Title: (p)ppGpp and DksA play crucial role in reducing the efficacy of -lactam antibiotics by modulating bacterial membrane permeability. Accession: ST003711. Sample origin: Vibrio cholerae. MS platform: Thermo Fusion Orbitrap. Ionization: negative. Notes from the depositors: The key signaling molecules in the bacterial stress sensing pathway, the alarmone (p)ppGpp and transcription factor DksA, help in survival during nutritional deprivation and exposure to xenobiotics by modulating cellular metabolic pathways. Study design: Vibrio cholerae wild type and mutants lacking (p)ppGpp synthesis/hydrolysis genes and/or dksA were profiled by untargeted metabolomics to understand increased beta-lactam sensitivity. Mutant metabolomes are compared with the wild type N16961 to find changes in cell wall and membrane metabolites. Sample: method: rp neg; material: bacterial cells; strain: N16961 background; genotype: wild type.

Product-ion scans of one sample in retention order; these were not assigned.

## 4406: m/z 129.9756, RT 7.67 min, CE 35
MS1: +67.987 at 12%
(50.1559, 1)
(60.4936, 1)
(61.9881, 100)
(86.9652, 1)
(93.5337, 1)
(113.5403, 1)
(126.8721, 1)

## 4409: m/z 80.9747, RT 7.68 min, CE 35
(56.9905, 100)
(62.1884, 89)
(64.6081, 72)
(66.5980, 78)
(66.9883, 78)
(78.9001, 80)

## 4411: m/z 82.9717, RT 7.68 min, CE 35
(50.2428, 85)
(68.4433, 88)
(68.5192, 82)
(81.1543, 100)

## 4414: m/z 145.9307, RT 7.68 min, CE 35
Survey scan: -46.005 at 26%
(52.8316, 28)
(54.4445, 31)
(54.9744, 27)
(61.9879, 100)
(68.7226, 27)
(105.0140, 27)
(144.3903, 26)

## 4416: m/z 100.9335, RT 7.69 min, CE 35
(50.0610, 95)
(52.6575, 90)
(53.1176, 82)
(62.4104, 98)
(63.5695, 85)
(70.5125, 100)
(72.2445, 83)
(73.4792, 74)
(75.4054, 91)
(76.5339, 92)

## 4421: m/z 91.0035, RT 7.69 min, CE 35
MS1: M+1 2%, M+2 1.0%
(55.9715, 89)
(58.5054, 100)
(66.3600, 97)
(70.2511, 86)

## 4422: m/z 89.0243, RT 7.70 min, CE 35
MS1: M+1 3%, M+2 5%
(57.6806, 16)
(61.2003, 15)
(64.2843, 12)
(89.0241, 100)

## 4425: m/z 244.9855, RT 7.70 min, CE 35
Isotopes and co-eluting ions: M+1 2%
(50.0640, 5)
(61.9882, 6)
(68.9953, 20)
(89.9698, 5)
(113.9157, 5)
(130.8968, 5)
(137.8487, 5)
(150.0547, 5)
(156.9547, 5)
(168.1771, 6)
(180.9892, 100)
(182.9119, 5)
(210.9228, 5)

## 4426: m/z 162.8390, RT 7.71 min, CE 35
(61.9880, 32)
(97.9425, 19)
(118.9921, 42)
(162.8387, 100)

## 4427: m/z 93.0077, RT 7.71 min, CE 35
(50.2165, 100)
(50.7500, 91)
(53.6202, 84)
(59.0955, 99)
(63.5293, 93)
(68.6148, 86)
(73.5970, 87)
(74.1607, 89)
(82.9067, 91)

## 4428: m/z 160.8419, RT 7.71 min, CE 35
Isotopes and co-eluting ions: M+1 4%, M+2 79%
(83.1023, 23)
(104.9861, 29)
(132.9808, 24)
(142.9503, 19)
(160.8419, 100)

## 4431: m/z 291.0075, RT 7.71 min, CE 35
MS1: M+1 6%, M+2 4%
(61.9880, 18)
(77.0936, 13)
(93.8727, 12)
(116.9953, 50)
(166.9922, 93)
(186.9986, 100)
(207.0047, 36)
(283.3431, 12)

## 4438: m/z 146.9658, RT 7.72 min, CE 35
(61.9881, 100)

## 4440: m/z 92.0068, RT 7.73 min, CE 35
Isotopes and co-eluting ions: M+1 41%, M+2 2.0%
(50.6454, 77)
(51.3265, 85)
(52.5108, 78)
(53.3857, 98)
(59.1206, 95)
(62.4827, 99)
(78.2549, 85)
(80.3248, 85)
(87.8533, 100)

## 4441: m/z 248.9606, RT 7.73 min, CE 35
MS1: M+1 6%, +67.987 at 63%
(68.0046, 5)
(70.9012, 5)
(89.8647, 5)
(92.9195, 15)
(112.9854, 100)
(136.9097, 14)
(163.8260, 5)
(179.1877, 5)

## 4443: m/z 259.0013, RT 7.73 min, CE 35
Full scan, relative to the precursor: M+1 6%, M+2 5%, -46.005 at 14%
(58.9585, 18)
(61.9881, 10)
(95.0295, 6)
(95.9061, 6)
(99.0538, 6)
(102.9485, 100)
(146.9383, 61)
(154.9923, 65)
(170.9866, 7)
(174.9986, 43)
(221.8235, 6)
(255.0139, 6)

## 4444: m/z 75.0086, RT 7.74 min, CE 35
(51.6321, 16)
(56.6428, 18)
(75.0085, 100)

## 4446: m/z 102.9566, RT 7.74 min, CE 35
(52.7313, 79)
(54.2585, 69)
(54.6806, 82)
(54.8401, 73)
(55.1753, 68)
(65.2145, 100)
(71.3499, 76)
(72.3244, 77)
(72.9627, 68)
(81.5520, 72)
(88.6485, 75)
(93.9811, 78)
(98.7409, 68)

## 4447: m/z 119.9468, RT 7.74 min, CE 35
(55.1825, 6)
(61.9881, 100)
(66.3767, 6)
(69.5072, 7)
(70.7002, 9)
(70.7311, 6)
(70.7602, 7)
(90.6636, 7)
(94.0052, 6)
(100.9456, 6)

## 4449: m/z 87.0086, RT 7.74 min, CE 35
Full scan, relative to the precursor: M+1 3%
(54.4031, 91)
(67.4795, 100)
(69.7387, 97)

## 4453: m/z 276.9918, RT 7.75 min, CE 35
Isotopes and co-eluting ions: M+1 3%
(71.9984, 5)
(77.9835, 6)
(149.9787, 6)
(149.9859, 7)
(150.0006, 7)
(150.0083, 7)
(192.9891, 100)

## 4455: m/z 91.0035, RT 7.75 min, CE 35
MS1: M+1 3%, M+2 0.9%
(54.7563, 87)
(83.3648, 100)

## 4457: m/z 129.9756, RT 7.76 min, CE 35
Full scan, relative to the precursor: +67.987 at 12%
(51.9099, 1)
(61.9881, 100)
(62.1966, 1)
(64.6502, 1)
(93.2923, 1)
(94.1260, 1)
(126.1955, 1)

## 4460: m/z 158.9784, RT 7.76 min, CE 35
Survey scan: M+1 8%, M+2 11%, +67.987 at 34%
(52.9404, 8)
(54.9712, 9)
(62.9320, 9)
(68.9954, 14)
(86.9934, 15)
(102.9885, 100)
(130.9833, 72)
(148.9862, 9)

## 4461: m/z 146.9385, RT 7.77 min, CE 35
(61.9881, 100)

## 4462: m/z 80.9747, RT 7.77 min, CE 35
(60.8933, 97)
(63.1965, 80)
(75.7053, 100)

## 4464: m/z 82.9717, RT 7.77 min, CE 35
(50.2746, 90)
(61.0099, 100)
(77.3020, 88)

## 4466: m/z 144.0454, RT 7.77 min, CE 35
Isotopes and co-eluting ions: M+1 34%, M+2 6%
(51.7584, 22)
(56.4399, 23)
(61.7600, 27)
(90.5085, 30)
(96.0427, 24)
(107.2466, 25)
(144.0450, 100)

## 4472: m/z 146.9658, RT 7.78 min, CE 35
(61.9881, 100)

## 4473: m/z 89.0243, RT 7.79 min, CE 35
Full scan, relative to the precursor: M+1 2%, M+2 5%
(52.0269, 13)
(59.0134, 12)
(62.9099, 14)
(65.9544, 15)
(89.0241, 100)
